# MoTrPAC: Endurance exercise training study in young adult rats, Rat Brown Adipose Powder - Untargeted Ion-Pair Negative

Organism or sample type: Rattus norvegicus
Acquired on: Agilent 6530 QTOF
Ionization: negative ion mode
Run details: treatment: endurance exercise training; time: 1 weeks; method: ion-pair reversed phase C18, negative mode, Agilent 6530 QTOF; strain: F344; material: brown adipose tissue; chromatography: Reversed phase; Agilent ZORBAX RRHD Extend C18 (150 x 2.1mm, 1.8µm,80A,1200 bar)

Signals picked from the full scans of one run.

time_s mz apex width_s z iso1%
553 948.654 7.3e4 7 1 22
553 1054.673 5.0e4 7 2 178
553 1160.191 5.0e4 7 1 18
553 614.090 4.1e4 7 1 19
553 949.156 3.9e4 7 1 17
553 825.126 3.5e4 8 1 24
553 96.970 3.0e4 9 - -
553 712.066 3.0e4 8 1 19
553 176.936 2.2e4 8 - -
553 192.018 1.7e4 9 - -
553 1194.863 1.3e4 5 1 36
554 421.065 5.3e5 8 1 11
554 501.031 1.3e5 8 1 11
554 210.029 1.2e5 9 1 7
554 78.960 8.2e4 9 - -
554 403.054 1.5e4 8 1 18
554 1036.161 1.3e4 8 1 32
556 1170.680 2.2e4 8 1 26
556 1065.163 2.1e4 9 1 30
556 959.646 1.8e4 8 1 24
556 1171.182 1.3e4 8 1 21
556 1065.664 1.3e4 9 1 20
557 1076.153 7.2e4 6 1 27
557 865.118 7.1e4 7 1 21
557 654.082 4.7e4 7 1 19
557 443.046 2.3e4 7 1 12
558 1098.135 1.7e4 5 1 29
558 887.100 1.5e4 6 1 24
560 613.140 2.6e5 5 1 25
560 824.176 1.8e4 5 - -
560 1035.211 1.7e4 5 1 45
560 846.157 1.4e4 4 1 29
561 604.070 8.6e4 6 1 21
561 815.105 1.6e4 4 1 28
562 798.065 1.5e4 6 1 26
563 565.048 3.7e5 7 1 18
563 587.030 2.1e4 7 1 21
564 1172.129 6.6e4 5 1 38
564 839.092 2.6e4 9 1 25
564 1194.111 2.0e4 6 1 48
565 606.075 2.1e6 6 1 20
566 628.057 1.1e5 7 1 20
567 713.034 1.6e4 7 1 22
568 535.038 4.0e4 6 1 17
573 588.074 8.3e4 6 1 20
575 146.966 1.7e4 12 - -
576 618.086 3.1e4 6 1 22
580 558.066 6.2e5 6 1 18
580 1117.136 4.9e4 5 1 39
580 643.043 4.1e4 7 1 20
580 1139.118 3.9e4 5 1 35
580 580.047 3.3e4 6 1 17
580 665.067 3.1e4 6 1 24
580 1161.100 1.7e4 5 1 38
580 665.024 1.6e4 7 - -
581 590.091 1.3e4 9 - -
582 1001.089 1.7e4 5 1 28
583 442.018 4.7e4 7 1 14
587 827.044 1.5e4 4 1 30
587 764.050 1.3e4 4 1 34
588 742.069 2.5e5 6 1 26
588 357.090 1.1e5 6 1 16
588 620.020 2.5e4 6 1 19
588 862.018 1.6e4 5 1 31
589 840.036 8.7e4 4 1 28
589 455.058 3.0e4 5 1 14
589 938.003 1.9e4 4 1 32
589 959.986 1.5e4 4 - -
590 96.961 1.6e4 7 - -
591 882.036 2.0e4 4 1 26
592 762.086 8.5e4 5 1 27
592 784.068 4.3e4 5 1 28
593 664.119 1.8e6 6 1 25
593 686.100 7.4e4 5 1 27
594 1004.113 1.6e4 5 1 38
595 1091.146 1.5e5 5 1 39
595 1113.128 3.8e4 5 1 42
595 338.989 1.8e4 6 1 7
595 523.990 1.5e4 6 1 15
596 572.080 1.8e5 6 1 20
596 766.018 3.2e4 6 1 21
596 542.069 1.3e4 6 1 27
597 426.023 6.9e5 6 1 14
597 853.052 2.6e5 6 1 27
597 875.033 6.4e4 6 1 26
597 448.004 3.3e4 7 1 13
597 999.109 3.0e4 6 1 36
598 511.000 5.2e4 7 1 13
598 897.015 1.5e4 7 1 31
602 191.020 1.5e4 7 - -
605 662.157 1.7e5 6 1 27
605 684.139 2.6e4 6 1 25
612 942.247 1.5e4 6 1 41
626 303.083 3.6e4 6 1 12
626 285.073 2.0e4 6 - -
626 325.065 1.4e4 6 1 15
631 146.966 1.7e4 34 - -
634 408.130 2.3e5 6 1 22
634 345.134 9.8e4 6 1 24
634 691.276 9.3e4 4 1 42
634 445.060 3.8e4 6 1 33
634 61.989 3.7e4 6 - -
634 430.112 2.4e4 6 1 23
634 427.137 1.3e4 6 1 28
636 527.970 1.7e4 16 1 14
639 601.009 7.2e4 5 1 18
639 1181.042 2.3e4 5 1 38
639 622.990 2.2e4 6 1 22
639 1159.059 1.6e4 5 1 42
639 707.967 1.4e4 6 1 17
639 685.986 1.4e4 6 1 23
640 579.027 5.3e5 6 1 17
641 686.141 2.0e5 6 1 28
641 708.123 2.0e4 5 1 28
641 771.118 1.5e4 6 1 30
644 784.150 6.2e5 5 1 33
644 806.131 5.7e4 6 1 36
644 1013.191 2.7e4 6 1 40
645 991.209 1.3e5 5 1 40
645 869.127 2.2e4 6 1 28
645 521.983 1.9e4 29 1 15
645 495.102 1.5e4 5 2 36
645 891.109 1.4e4 6 1 41
649 482.977 4.1e4 5 - -
656 606.931 1.3e4 10 1 15
657 1034.966 8.3e4 13 - -
657 603.956 2.6e4 9 1 17
658 505.989 1.4e6 9 1 13
658 1012.985 4.4e5 8 1 26
658 1050.932 4.1e4 8 1 27
659 652.046 1.2e4 6 1 19
662 1035.968 2.2e4 13 - -
663 1065.895 6.8e4 9 1 30
664 527.971 6.9e4 17 1 14
664 558.900 2.5e4 9 1 18
665 1056.947 2.0e4 16 1 29
666 621.898 1.5e4 9 1 22
668 612.948 1.6e4 13 1 18
672 187.007 1.6e4 4 - -
674 61.989 7.3e5 10 - -
674 326.193 3.3e5 10 1 15
674 130.944 3.3e4 11 - -
675 124.984 2.2e5 10 - -
677 1124.086 2.4e4 9 1 45
679 1071.176 6.4e5 6 1 45
679 535.085 1.2e5 7 2 40
679 1082.166 3.3e4 5 2 83
679 1115.138 3.2e4 7 1 39
680 1093.156 1.3e5 7 1 41
682 766.106 2.0e6 6 1 26
683 788.087 2.1e5 7 1 26
684 810.068 2.3e4 7 1 31
685 873.063 2.8e4 8 1 28
685 895.044 1.8e4 7 1 30
689 830.099 3.8e4 6 1 30
690 982.992 4.1e5 3 1 19
690 980.016 2.0e5 3 1 22
690 808.117 1.5e5 6 1 28
699 1122.188 1.5e4 7 1 40
701 212.979 1.6e4 5 - -
708 399.323 1.8e4 8 1 27
709 402.298 2.4e4 8 1 22
726 225.927 2.0e4 20 - -
730 836.150 2.7e4 6 1 34
747 850.164 2.5e4 6 1 32
759 512.269 1.9e4 6 1 28
789 498.289 1.3e4 5 1 29
790 356.171 3.2e4 5 1 17
790 293.176 2.3e4 5 1 23
807 514.285 7.6e4 5 1 32
807 599.262 1.8e4 5 1 37
808 558.328 1.6e4 5 1 37
809 473.218 3.0e4 5 1 31
813 527.297 1.6e4 6 1 29
813 464.301 1.5e4 6 1 29
819 542.333 5.2e4 6 1 36
819 539.358 3.0e4 5 1 37
821 277.181 4.7e4 5 1 17
826 486.876 1.2e4 80 - -
827 542.334 8.4e5 5 1 32
827 539.359 4.7e5 5 1 35
827 146.966 2.6e4 91 - -
827 1019.701 1.3e4 4 1 64
835 59.014 2.1e4 11 - -
835 367.212 1.9e4 6 - -
840 470.262 1.8e4 19 - -
841 656.831 1.2e4 79 - -
844 486.856 1.3e4 24 - -
847 979.975 8.4e4 7 1 73
848 982.957 6.5e5 4 1 21
850 741.776 1.3e4 15 - -
851 470.240 1.8e4 19 1 33
853 501.278 2.8e4 5 1 29
854 571.830 1.5e4 21 - -
856 146.961 2.4e4 42 - -
859 326.180 1.0e5 33 1 15
863 529.331 1.3e4 5 1 24
864 265.138 6.8e4 5 1 15
867 467.090 2.2e4 8 1 18
868 297.142 3.0e5 9 1 19
868 561.336 4.0e4 8 1 36
868 382.116 3.3e4 8 1 20
868 552.064 1.9e4 9 1 25
868 637.038 1.6e4 10 1 24
868 722.012 1.4e4 10 1 26
868 806.986 1.2e4 9 1 26
872 205.152 2.0e4 4 1 14
878 496.284 2.0e4 6 1 32
879 311.163 7.1e5 8 1 19
879 575.363 9.0e4 8 1 33
879 361.179 4.2e4 5 1 29
880 301.159 4.0e4 5 1 24
882 396.138 6.7e4 8 1 22
882 481.115 3.1e4 8 - -
882 595.275 2.5e4 5 1 31
882 566.091 2.3e4 8 1 24
882 623.333 2.1e4 7 1 39
882 651.066 2.0e4 8 - -
882 645.315 1.9e4 9 1 39
882 421.220 1.6e4 6 1 34
882 815.267 1.3e4 8 1 37
882 736.042 1.3e4 8 - -
882 730.290 1.3e4 8 1 38
887 568.269 2.0e4 4 1 37
888 595.290 9.2e4 4 1 32
888 680.267 1.9e4 4 1 29
888 522.304 1.4e4 5 1 27
890 531.273 1.5e4 5 1 28
891 327.191 4.2e4 11 1 16
891 386.238 2.6e4 5 1 29
891 520.269 2.0e4 5 1 26
891 495.140 1.9e4 11 - -
891 450.263 1.5e4 6 1 26
891 580.117 1.4e4 10 - -
892 325.185 5.4e5 11 - -
892 500.279 1.1e5 5 1 28
892 589.389 5.7e4 11 1 38
892 410.162 3.9e4 11 1 23
892 602.347 3.7e4 6 - -
892 293.180 3.3e4 5 1 14
892 606.325 2.4e4 6 - -
892 585.256 2.0e4 5 1 30
892 976.307 1.4e4 7 1 43
893 476.279 4.7e4 5 1 24
893 507.273 4.6e4 5 1 28
894 581.322 1.3e5 5 1 30
894 578.347 5.9e4 6 1 33
894 666.299 2.0e4 5 1 30
894 844.517 1.4e4 6 1 54
896 524.278 6.6e4 5 1 30
896 609.255 1.2e4 5 1 29
897 629.321 4.5e4 5 1 34
897 626.346 2.0e4 6 1 36
897 621.305 1.7e4 5 1 35
898 548.319 4.1e4 6 1 28
898 279.233 1.8e4 6 1 21
898 868.517 1.5e4 5 1 46
899 605.321 2.4e5 5 1 31
899 500.278 1.6e5 6 1 29
899 602.346 1.3e5 5 1 34
899 585.255 2.5e4 5 1 35
899 690.298 2.3e4 5 1 37
899 1043.609 1.3e4 4 1 60
900 571.289 2.4e5 5 1 30
900 656.266 2.4e4 5 1 28
901 718.416 3.2e4 5 1 41
901 948.370 2.1e4 5 1 48
901 1052.336 1.9e4 8 1 46
901 1124.651 1.2e4 5 1 74
902 578.346 2.4e5 5 1 29
902 476.278 8.2e4 6 1 29
902 1100.653 3.0e4 5 1 61
903 581.321 3.9e5 6 1 29
903 666.298 4.2e4 6 1 32
903 836.253 1.8e4 7 1 32
903 751.276 1.7e4 6 1 39
904 362.237 3.4e4 5 1 20
904 509.289 3.0e4 5 1 31
905 339.200 1.1e5 12 1 21
905 1028.337 5.0e4 7 1 51
905 698.287 5.0e4 5 1 34
905 695.313 4.1e4 5 1 39
906 597.305 1.6e5 5 1 31
906 682.283 2.5e4 5 1 28
906 483.273 2.1e4 5 1 33
907 526.295 1.7e4 6 1 40
908 595.386 2.6e4 5 1 37
908 452.278 1.3e4 5 1 23
909 557.322 1.4e5 6 1 27
909 554.347 6.4e4 6 1 33
909 642.299 2.1e4 6 1 34
909 727.276 1.4e4 6 1 32
909 812.254 1.2e4 6 1 31
910 388.253 3.4e4 5 1 22
910 522.285 1.8e4 5 1 25
911 509.289 3.8e4 5 1 25
914 524.320 7.7e4 6 1 25
914 255.233 3.2e4 5 1 18
914 546.302 3.0e4 5 1 30
914 301.218 1.9e4 5 1 23
914 607.337 1.8e4 5 1 25
914 527.337 1.6e4 6 - -
914 716.257 1.2e4 5 1 24
915 583.337 7.8e4 5 1 29
915 478.294 4.2e4 5 1 27
915 580.363 3.7e4 5 1 38
916 544.328 2.6e4 5 1 33
917 537.257 1.9e4 5 1 27
918 452.279 1.5e5 6 1 24
918 277.218 4.7e4 5 1 19
918 947.610 3.5e4 5 1 48
918 772.550 1.4e4 5 1 47
919 557.322 8.0e5 7 1 28
919 554.348 6.8e5 6 1 31
919 1052.654 1.5e5 6 1 53
919 642.299 5.7e4 8 1 30
919 1137.631 3.9e4 6 1 51
919 1049.679 3.8e4 4 1 58
919 722.534 3.5e4 5 1 43
919 636.350 2.8e4 6 1 29
919 639.325 2.7e4 7 1 33
919 727.276 1.9e4 10 1 30
920 227.202 1.1e5 5 1 16
921 146.966 5.5e4 33 - -
921 812.254 2.2e4 10 - -
921 281.249 2.1e4 6 1 20
921 1004.337 1.8e4 8 1 47
921 409.237 1.4e4 6 1 20
921 1045.666 1.4e4 5 1 61
921 897.231 1.2e4 10 1 28
922 550.335 3.2e4 6 1 34
922 619.319 2.3e4 5 1 29
922 413.291 1.3e4 5 1 28
923 599.320 4.7e4 5 1 35
924 478.294 2.8e5 5 1 26
924 973.626 1.9e4 6 1 53
924 560.299 1.3e4 4 1 21
925 563.272 4.1e4 6 1 24
925 1030.352 1.9e4 8 1 50
925 648.249 1.7e4 6 1 30
925 999.642 1.6e4 5 1 54
926 583.337 2.0e5 6 1 30
926 580.362 1.0e5 6 1 32
926 668.314 2.4e4 7 1 32
926 528.310 1.4e4 5 1 37
927 838.269 1.4e4 6 1 40
928 253.217 9.3e4 6 1 19
929 327.233 1.6e5 5 1 25
929 412.210 1.4e4 5 1 22
932 599.320 1.5e6 6 1 31
932 684.297 1.6e5 6 1 31
932 769.275 5.8e4 7 1 31
932 681.323 3.8e4 6 1 33
932 854.252 3.2e4 7 1 31
933 436.283 5.8e4 5 1 23
933 939.229 1.9e4 7 1 33
933 1024.207 1.3e4 7 1 35
935 303.233 7.0e5 5 1 24
935 388.211 6.2e4 5 1 25
935 385.236 3.5e4 5 1 27
935 629.455 2.5e4 5 1 49
935 607.473 2.2e4 4 1 43
935 541.326 1.5e4 7 1 30
936 473.283 5.2e4 5 1 32
936 623.416 1.4e4 7 1 41
937 524.300 4.8e4 5 1 28
938 390.269 4.2e4 4 1 20
939 571.337 3.4e4 7 1 33
939 511.305 1.7e4 6 1 31
939 568.363 1.5e4 7 1 38
940 462.299 3.4e4 6 1 25
941 279.234 1.4e6 5 1 20
941 364.211 7.8e4 6 1 20
941 559.473 7.7e4 5 1 41
941 361.236 6.5e4 6 1 22
941 581.456 5.5e4 5 1 38
941 595.319 2.7e4 6 1 33
941 299.259 1.4e4 6 1 24
942 571.854 1.2e4 22 - -
945 329.249 1.1e5 5 1 25
945 480.309 2.7e4 6 1 25
945 543.342 1.3e4 7 1 29
946 621.334 1.7e4 5 1 35
947 585.353 2.2e5 6 1 29
947 582.378 9.5e4 6 1 34
947 670.330 3.3e4 8 1 38
947 755.307 2.6e4 8 1 31
947 925.263 1.9e4 8 1 36
948 840.285 2.5e4 8 1 32
948 1010.240 1.3e4 9 1 37
949 415.307 1.4e4 5 1 31
950 952.403 2.7e4 6 1 49
955 1032.369 2.0e4 7 1 49
956 305.249 6.4e4 5 1 23
956 552.351 4.3e4 5 1 28
956 574.332 1.8e4 5 1 28
957 565.287 5.4e4 5 1 31
957 650.265 2.6e4 4 1 27
957 283.264 1.9e4 7 1 21
957 735.242 1.5e4 5 1 32
